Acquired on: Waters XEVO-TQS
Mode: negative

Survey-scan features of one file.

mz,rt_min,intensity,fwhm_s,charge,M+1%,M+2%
280.711,17.50,4.0e6,58,-,-,-
339.603,17.50,3.5e6,45,-,-,-
220.728,17.50,3.5e6,24,-,-,-
295.242,17.50,3.4e6,55,-,-,-
310.093,17.50,3.2e6,40,-,-,-
221.113,17.54,4.4e6,108,-,-,-
276.742,17.54,3.9e6,50,-,-,-
141.218,17.54,3.9e6,53,-,-,-
242.046,17.54,3.7e6,53,-,-,-
213.046,17.58,3.8e6,29,-,-,-
309.261,17.58,3.7e6,24,-,-,-
221.049,17.58,3.4e6,63,-,-,-
338.515,17.58,3.2e6,40,-,-,-
172.395,17.58,3.2e6,45,-,-,-
336.659,17.58,3.0e6,63,-,-,-
284.424,17.63,4.3e6,105,-,-,-
296.650,17.63,4.0e6,47,-,-,-
213.238,17.63,3.7e6,32,-,-,-
276.614,17.63,3.7e6,53,-,-,-
173.292,17.63,3.4e6,29,-,-,-
241.982,17.63,3.2e6,50,-,-,-
295.306,17.63,3.1e6,37,-,-,-
278.790,17.63,2.5e6,16,-,-,-
224.761,17.63,2.4e6,21,-,-,-
284.168,17.67,4.3e6,242,-,-,-
226.746,17.67,3.8e6,82,-,-,-
314.638,17.67,3.7e6,16,-,-,-
288.073,17.67,3.5e6,21,-,-,-
137.633,17.67,3.0e6,40,-,-,-
284.488,17.67,3.0e6,29,-,-,-
235.132,17.67,2.7e6,24,-,-,-
140.770,17.72,4.5e6,84,-,-,-
314.766,17.72,4.3e6,18,-,-,-
352.854,17.72,4.0e6,29,-,-,-
283.848,17.72,3.7e6,87,-,-,-
353.046,17.72,3.2e6,55,-,-,-
277.254,17.72,2.9e6,45,-,-,-
325.713,17.72,2.7e6,18,-,-,-
309.133,17.76,3.9e6,16,-,-,-
238.845,17.76,3.5e6,40,-,-,-
295.178,17.76,3.4e6,21,-,-,-
396.958,17.76,3.0e6,11,-,-,-
212.918,17.76,2.9e6,26,-,-,-
296.586,17.76,2.7e6,18,-,-,-
241.918,17.80,4.3e6,40,-,-,-
255.937,17.80,4.1e6,61,-,-,-
281.415,17.80,4.0e6,37,-,-,-
281.351,17.80,4.0e6,61,-,-,-
336.851,17.80,3.4e6,116,-,-,-
367.001,17.80,2.9e6,26,-,-,-
252.928,17.80,2.8e6,34,-,-,-
198.707,17.80,2.8e6,37,-,-,-
227.450,17.85,4.0e6,58,-,-,-
274.566,17.85,3.9e6,116,-,-,-
326.097,17.85,3.7e6,40,-,-,-
154.534,17.85,3.7e6,50,-,-,-
326.161,17.85,2.8e6,24,-,-,-
95.252,17.89,4.5e6,34,-,-,-
297.483,17.89,4.5e6,11,-,-,-
310.157,17.89,4.4e6,24,-,-,-
212.982,17.89,4.0e6,61,-,-,-
235.004,17.89,3.2e6,18,-,-,-
158.887,17.89,2.8e6,18,-,-,-
283.720,17.94,4.3e6,26,-,-,-
135.392,17.94,3.9e6,47,-,-,-
353.174,17.94,3.6e6,121,-,-,-
294.858,17.94,2.9e6,21,-,-,-
150.757,17.98,4.4e6,224,-,-,-
117.211,17.98,3.7e6,21,-,-,-
337.171,17.98,3.5e6,24,-,-,-
311.694,17.98,3.2e6,16,-,-,-
253.121,17.98,3.2e6,42,-,-,-
295.114,17.98,2.6e6,29,-,-,-
225.018,18.02,4.5e6,32,-,-,-
171.435,18.02,4.4e6,63,-,-,-
253.249,18.02,3.3e6,26,-,-,-
326.225,18.02,3.3e6,29,-,-,-
138.145,18.07,3.7e6,21,-,-,-
352.982,18.07,3.7e6,24,-,-,-
234.940,18.07,2.7e6,42,-,-,-
277.254,18.11,3.7e6,16,-,-,-
283.912,18.11,3.5e6,100,-,-,-
178.477,18.11,3.4e6,55,-,-,-
241.790,18.11,3.1e6,26,-,-,-
232.379,18.11,3.0e6,21,-,-,-
197.362,18.15,4.0e6,34,-,-,-
269.444,18.15,3.7e6,45,-,-,-
312.270,18.15,3.2e6,21,-,-,-
309.197,18.15,3.2e6,45,-,-,-
239.101,18.20,4.1e6,18,-,-,-
242.302,18.20,4.0e6,21,-,-,-
150.629,18.20,3.8e6,18,-,-,-
325.969,18.20,3.8e6,42,-,-,-
77.197,18.20,3.2e6,29,-,-,-
324.496,18.24,3.4e6,50,-,-,-
309.005,18.24,3.4e6,53,-,-,-
284.232,18.24,3.3e6,16,-,-,-
76.621,18.24,3.1e6,40,-,-,-
142.691,18.24,3.0e6,37,-,-,-
172.459,18.29,4.3e6,18,-,-,-
265.411,18.29,4.1e6,111,-,-,-
150.949,18.33,4.5e6,92,-,-,-
157.415,18.33,4.4e6,61,-,-,-
143.331,18.33,3.9e6,229,-,-,-
326.161,18.33,3.9e6,11,-,-,-
221.241,18.33,3.6e6,34,-,-,-
249.024,18.33,3.4e6,16,-,-,-
397.150,18.33,3.0e6,29,-,-,-
140.642,18.33,2.8e6,32,-,-,-
337.235,18.37,3.4e6,32,-,-,-
268.676,18.37,3.3e6,26,-,-,-
116.506,18.42,4.5e6,45,-,-,-
295.178,18.42,3.4e6,18,-,-,-
242.110,18.42,3.2e6,50,-,-,-
307.085,18.42,2.9e6,16,-,-,-
196.530,18.46,4.5e6,45,-,-,-
256.257,18.46,4.3e6,100,-,-,-
326.289,18.46,3.9e6,16,-,-,-
242.174,18.46,3.8e6,95,-,-,-
309.133,18.46,3.3e6,50,-,-,-
310.157,18.46,3.0e6,29,-,-,-
253.056,18.51,3.8e6,55,-,-,-
221.049,18.51,3.4e6,24,-,-,-
269.380,18.55,4.3e6,124,-,-,-
276.806,18.55,4.2e6,224,-,-,-
151.205,18.55,4.1e6,108,-,-,-
339.603,18.55,3.6e6,50,-,-,-
241.918,18.55,3.6e6,13,-,-,-
283.976,18.59,3.9e6,161,-,-,-
235.068,18.59,2.5e6,34,-,-,-
213.174,18.64,3.8e6,18,-,-,-
142.691,18.64,3.2e6,26,-,-,-
76.557,18.73,3.9e6,18,-,-,-
275.270,18.73,3.9e6,100,-,-,-
242.238,18.73,3.8e6,18,-,-,-
213.046,18.73,3.8e6,24,-,-,-
309.197,18.73,3.4e6,47,-,-,-
267.460,18.73,3.2e6,16,-,-,-
140.834,18.77,4.3e6,26,-,-,-
396.958,18.77,4.2e6,37,-,-,-
255.681,18.77,4.2e6,171,-,-,-
255.809,18.77,3.7e6,63,-,-,-
239.229,18.77,3.3e6,40,-,-,-
281.351,18.77,3.1e6,13,-,-,-
213.110,18.81,4.5e6,105,-,-,-
309.645,18.81,4.3e6,42,-,-,-
141.218,18.81,4.1e6,71,-,-,-
197.298,18.81,3.9e6,66,-,-,-
283.912,18.81,3.8e6,26,-,-,-
296.650,18.81,3.4e6,37,-,-,-
253.249,18.81,3.4e6,37,-,-,-
351.126,18.81,2.8e6,24,-,-,-
280.647,18.86,4.2e6,26,-,-,-
140.706,18.86,4.2e6,29,-,-,-
310.413,18.86,3.5e6,32,-,-,-
187.055,18.86,3.4e6,32,-,-,-
158.887,18.90,4.4e6,42,-,-,-
255.873,18.95,3.8e6,53,-,-,-
118.619,18.95,3.7e6,92,-,-,-
220.664,18.95,3.4e6,26,-,-,-
337.235,18.95,2.7e6,18,-,-,-
157.415,18.99,4.3e6,42,-,-,-
336.979,18.99,3.9e6,32,-,-,-
276.614,18.99,3.7e6,24,-,-,-
168.618,18.99,3.6e6,63,-,-,-
114.458,18.99,3.5e6,26,-,-,-
95.188,18.99,3.5e6,37,-,-,-
117.211,19.03,4.0e6,26,-,-,-
159.143,19.03,3.7e6,29,-,-,-
150.629,19.03,3.0e6,16,-,-,-
225.146,19.03,2.6e6,21,-,-,-
252.864,19.03,2.5e6,26,-,-,-
311.630,19.08,4.2e6,47,-,-,-
280.711,19.08,3.8e6,40,-,-,-
336.787,19.12,3.8e6,32,-,-,-
338.515,19.12,3.7e6,32,-,-,-
239.165,19.12,3.5e6,21,-,-,-
337.107,19.12,2.7e6,18,-,-,-
256.257,19.16,4.5e6,47,-,-,-
255.937,19.16,4.3e6,148,-,-,-
116.506,19.16,4.2e6,232,-,-,-
94.867,19.16,3.8e6,29,-,-,-
326.097,19.16,3.8e6,47,-,-,-
277.254,19.16,3.7e6,61,-,-,-
353.238,19.16,3.5e6,37,-,-,-
274.566,19.16,3.4e6,21,-,-,-
326.289,19.16,2.9e6,32,-,-,-
255.745,19.21,4.4e6,163,-,-,-
118.747,19.21,4.2e6,84,-,-,-
309.261,19.21,4.1e6,69,-,-,-
310.477,19.21,4.1e6,37,-,-,-
252.992,19.21,3.9e6,34,-,-,-
309.645,19.21,3.8e6,16,-,-,-
184.687,19.21,3.8e6,32,-,-,-
134.432,19.21,3.8e6,32,-,-,-
169.258,19.21,3.7e6,50,-,-,-
241.534,19.21,3.6e6,26,-,-,-
311.822,19.21,3.3e6,47,-,-,-
159.079,19.25,4.1e6,32,-,-,-
309.005,19.25,3.7e6,32,-,-,-
199.411,19.25,3.6e6,24,-,-,-
326.161,19.25,3.3e6,66,-,-,-
249.152,19.25,3.0e6,21,-,-,-
184.751,19.30,4.2e6,171,-,-,-
284.232,19.30,4.1e6,92,-,-,-
266.500,19.30,4.0e6,42,-,-,-
221.113,19.34,4.1e6,129,-,-,-
283.912,19.34,3.7e6,50,-,-,-
118.555,19.34,3.5e6,26,-,-,-
277.318,19.34,3.4e6,32,-,-,-
248.959,19.34,3.0e6,32,-,-,-
142.691,19.34,2.9e6,16,-,-,-
137.697,19.38,4.2e6,16,-,-,-
267.524,19.38,2.8e6,26,-,-,-
232.571,19.43,4.2e6,32,-,-,-
325.905,19.43,4.1e6,42,-,-,-
283.848,19.43,3.9e6,42,-,-,-
312.142,19.43,3.7e6,26,-,-,-
288.777,19.43,3.0e6,18,-,-,-
281.287,19.47,4.2e6,50,-,-,-
159.015,19.47,4.2e6,79,-,-,-
238.909,19.47,4.1e6,63,-,-,-
213.303,19.47,3.9e6,45,-,-,-
137.953,19.52,4.5e6,345,-,-,-
241.982,19.52,4.1e6,45,-,-,-
312.206,19.52,3.5e6,21,-,-,-
309.581,19.52,3.4e6,29,-,-,-
173.228,19.56,4.3e6,50,-,-,-
294.794,19.56,4.2e6,34,-,-,-
353.046,19.56,4.0e6,58,-,-,-
239.101,19.56,3.9e6,37,-,-,-
288.841,19.56,3.8e6,11,-,-,-
77.069,19.56,3.2e6,13,-,-,-
233.212,19.56,3.2e6,18,-,-,-
276.614,19.56,3.1e6,32,-,-,-
150.821,19.60,4.3e6,79,-,-,-
311.758,19.60,4.0e6,26,-,-,-
227.450,19.60,4.0e6,97,-,-,-
294.986,19.60,3.9e6,29,-,-,-
284.360,19.60,3.7e6,71,-,-,-
312.078,19.65,4.5e6,32,-,-,-
269.380,19.65,4.0e6,100,-,-,-
293.514,19.65,3.9e6,34,-,-,-
309.005,19.65,3.6e6,34,-,-,-
284.104,19.69,4.5e6,61,-,-,-
296.650,19.69,3.7e6,29,-,-,-
201.011,19.69,3.3e6,24,-,-,-
150.629,19.74,4.3e6,26,-,-,-
253.185,19.74,3.5e6,29,-,-,-
241.918,19.74,3.3e6,16,-,-,-
308.941,19.74,3.3e6,34,-,-,-
309.133,19.74,3.1e6,16,-,-,-
137.633,19.74,3.0e6,24,-,-,-
224.954,19.78,4.1e6,32,-,-,-
213.110,19.78,3.4e6,29,-,-,-
76.749,19.78,3.3e6,42,-,-,-
296.715,19.82,4.4e6,132,-,-,-
158.951,19.82,3.8e6,145,-,-,-
168.618,19.82,3.8e6,29,-,-,-
241.854,19.82,3.3e6,53,-,-,-
294.666,19.82,3.1e6,29,-,-,-
95.124,19.87,4.1e6,32,-,-,-
238.973,19.87,3.8e6,40,-,-,-
312.270,19.87,3.7e6,37,-,-,-
137.697,19.87,3.5e6,71,-,-,-
277.190,19.87,3.5e6,13,-,-,-
310.477,19.91,4.0e6,16,-,-,-
220.856,19.91,3.8e6,76,-,-,-
275.334,19.91,3.1e6,18,-,-,-
158.695,19.91,3.0e6,11,-,-,-
296.586,19.91,3.0e6,18,-,-,-
274.502,19.96,4.0e6,155,-,-,-
353.174,19.96,3.7e6,16,-,-,-
336.723,19.96,3.1e6,18,-,-,-
94.931,20.00,4.1e6,61,-,-,-
212.854,20.00,3.7e6,58,-,-,-
154.918,20.00,3.6e6,32,-,-,-
308.877,20.00,3.5e6,32,-,-,-
242.302,20.00,3.5e6,111,-,-,-
326.033,20.00,3.4e6,37,-,-,-
276.614,20.00,3.2e6,16,-,-,-
268.036,20.00,3.2e6,29,-,-,-
212.982,20.04,3.7e6,24,-,-,-
76.685,20.04,3.5e6,26,-,-,-
221.305,20.09,4.0e6,32,-,-,-
280.711,20.09,3.8e6,24,-,-,-
235.132,20.09,3.0e6,29,-,-,-
226.746,20.13,4.4e6,203,-,-,-
159.079,20.13,4.0e6,69,-,-,-
171.435,20.13,3.9e6,32,-,-,-
227.450,20.13,3.7e6,32,-,-,-
326.225,20.13,3.5e6,55,-,-,-
157.415,20.17,4.2e6,58,-,-,-
141.218,20.17,4.0e6,50,-,-,-
232.635,20.17,3.1e6,24,-,-,-
239.037,20.22,4.3e6,76,-,-,-
288.457,20.22,4.2e6,24,-,-,-
274.566,20.22,4.1e6,76,-,-,-
239.165,20.22,3.4e6,13,-,-,-
309.517,20.22,3.0e6,18,-,-,-
289.289,20.22,2.8e6,26,-,-,-
296.650,20.26,4.0e6,26,-,-,-
138.145,20.26,3.9e6,66,-,-,-
238.909,20.26,3.6e6,16,-,-,-
151.205,20.26,3.5e6,32,-,-,-
158.695,20.31,4.4e6,105,-,-,-
312.142,20.31,4.2e6,55,-,-,-
236.925,20.31,3.8e6,18,-,-,-
158.631,20.31,3.4e6,16,-,-,-
168.618,20.31,3.3e6,18,-,-,-
257.025,20.35,4.4e6,50,-,-,-
242.174,20.35,4.2e6,171,-,-,-
170.603,20.35,3.9e6,76,-,-,-
352.982,20.35,3.8e6,24,-,-,-
256.321,20.35,3.5e6,55,-,-,-
297.419,20.35,3.2e6,55,-,-,-
154.790,20.35,3.0e6,32,-,-,-
140.706,20.39,4.4e6,53,-,-,-
311.630,20.39,4.0e6,37,-,-,-
95.188,20.39,3.4e6,32,-,-,-
142.691,20.39,3.4e6,61,-,-,-
339.603,20.39,3.3e6,61,-,-,-
237.053,20.44,3.3e6,42,-,-,-
159.143,20.48,4.2e6,26,-,-,-
135.392,20.48,3.9e6,87,-,-,-
150.821,20.48,3.3e6,21,-,-,-
309.709,20.53,4.2e6,163,-,-,-
220.984,20.53,4.2e6,55,-,-,-
150.757,20.53,4.0e6,55,-,-,-
238.845,20.53,3.8e6,45,-,-,-
257.089,20.53,3.6e6,61,-,-,-
293.514,20.53,3.4e6,37,-,-,-
154.854,20.53,3.4e6,24,-,-,-
295.242,20.57,4.2e6,16,-,-,-
283.784,20.57,3.9e6,11,-,-,-
253.185,20.57,3.7e6,21,-,-,-
257.218,20.61,3.8e6,21,-,-,-
256.257,20.61,3.4e6,40,-,-,-
311.886,20.61,3.0e6,29,-,-,-
94.995,20.61,3.0e6,21,-,-,-
242.046,20.66,4.1e6,200,-,-,-
276.742,20.66,4.1e6,103,-,-,-
140.578,20.66,2.8e6,24,-,-,-
154.982,20.70,4.0e6,42,-,-,-
197.298,20.70,3.7e6,40,-,-,-
325.649,20.70,3.7e6,40,-,-,-
253.056,20.70,3.0e6,24,-,-,-
311.950,20.70,3.0e6,40,-,-,-
309.773,20.75,4.4e6,137,-,-,-
150.949,20.75,3.5e6,37,-,-,-
201.203,20.79,4.0e6,42,-,-,-
236.861,20.79,3.8e6,16,-,-,-
256.897,20.79,3.6e6,55,-,-,-
220.792,20.79,3.5e6,84,-,-,-
255.745,20.79,3.5e6,24,-,-,-
221.049,20.83,4.4e6,169,-,-,-
309.133,20.83,3.7e6,16,-,-,-
296.650,20.83,3.7e6,84,-,-,-
295.114,20.83,3.0e6,34,-,-,-
297.355,20.88,4.2e6,97,-,-,-
325.777,20.88,3.6e6,18,-,-,-
281.031,20.88,3.5e6,50,-,-,-
312.014,20.88,3.0e6,53,-,-,-
268.676,20.88,3.0e6,18,-,-,-
170.603,20.88,2.9e6,21,-,-,-
94.931,20.88,2.8e6,26,-,-,-
276.614,20.88,2.8e6,18,-,-,-
276.678,20.92,4.1e6,40,-,-,-
312.270,20.92,3.5e6,29,-,-,-
151.205,20.92,2.8e6,24,-,-,-
268.740,20.97,4.3e6,224,-,-,-
118.811,20.97,3.9e6,21,-,-,-
212.918,20.97,3.8e6,29,-,-,-
284.296,20.97,3.7e6,21,-,-,-
297.419,20.97,3.6e6,18,-,-,-
156.583,20.97,3.2e6,42,-,-,-
159.207,20.97,2.9e6,32,-,-,-
280.903,21.01,3.5e6,45,-,-,-
284.104,21.01,3.5e6,18,-,-,-
284.232,21.01,3.4e6,13,-,-,-
276.806,21.05,3.8e6,34,-,-,-
119.259,21.10,4.0e6,37,-,-,-
241.790,21.10,3.6e6,55,-,-,-
396.958,21.10,3.1e6,32,-,-,-
297.291,21.14,4.3e6,108,-,-,-
200.691,21.14,4.2e6,55,-,-,-
310.477,21.14,4.1e6,21,-,-,-
199.219,21.14,4.0e6,42,-,-,-
311.886,21.14,3.9e6,21,-,-,-
310.413,21.14,3.7e6,42,-,-,-
221.241,21.14,3.2e6,55,-,-,-
256.129,21.18,4.0e6,29,-,-,-
277.126,21.18,3.9e6,53,-,-,-
184.687,21.18,3.7e6,40,-,-,-
309.517,21.18,3.6e6,47,-,-,-
213.174,21.18,3.5e6,92,-,-,-
298.763,21.18,2.9e6,29,-,-,-
212.982,21.23,4.1e6,40,-,-,-
277.190,21.23,3.8e6,42,-,-,-
172.779,21.23,3.3e6,21,-,-,-
